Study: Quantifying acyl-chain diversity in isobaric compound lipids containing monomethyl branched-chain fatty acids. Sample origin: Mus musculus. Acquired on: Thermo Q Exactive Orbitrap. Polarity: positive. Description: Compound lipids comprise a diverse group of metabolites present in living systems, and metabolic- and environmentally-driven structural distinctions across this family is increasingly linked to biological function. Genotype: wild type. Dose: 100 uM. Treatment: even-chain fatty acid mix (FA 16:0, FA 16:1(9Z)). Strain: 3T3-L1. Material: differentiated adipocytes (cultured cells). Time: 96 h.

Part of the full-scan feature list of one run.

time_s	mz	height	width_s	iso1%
1716	818.7225	1.4e6	2	58
1716	794.7222	1.3e6	2	54
1716	862.7847	1.3e6	2	60
1716	874.7851	1.1e6	2	56
1716	810.7528	9.6e5	2	53
1716	796.7371	9.1e5	2	50
1716	806.7228	8.7e5	2	61
1716	864.7991	8.6e5	2	62
1716	792.7068	8.5e5	2	53
1716	892.8309	5.3e5	2	50
1716	832.7382	5.2e5	2	59
1716	890.8149	5.2e5	2	49
1716	904.8305	4.8e5	2	55
1716	860.7693	4.7e5	2	66
1716	827.7084	4.3e5	2	51
1716	906.8443	4.2e5	2	59
1716	902.8163	3.9e5	2	63
1716	853.7244	3.3e5	2	51
1716	549.4874	3.0e5	2	-
1716	918.8453	2.9e5	1	61
1716	825.6942	2.8e5	2	65
1716	551.5028	2.7e5	2	-
1716	888.8001	2.5e5	2	71
1716	577.5182	2.2e5	2	-
1716	932.8619	2.2e5	2	-
1716	780.7066	2.1e5	2	-
1716	766.6901	2.0e5	3	-
1716	855.7383	1.8e5	2	-
1716	782.7221	1.7e5	1	-
1716	790.6911	1.7e5	3	-
1719	819.7250	1.8e5	3	-
1723	850.7842	2.4e6	1	55
1723	824.7675	1.8e6	1	51
1723	836.7689	1.4e6	1	50
1723	846.7537	1.2e6	1	54
1723	834.7537	1.2e6	1	55
1723	876.8002	1.1e6	1	56
1723	808.7383	1.1e6	1	55
1723	818.7227	1.1e6	1	64
1723	794.7223	9.8e5	1	49
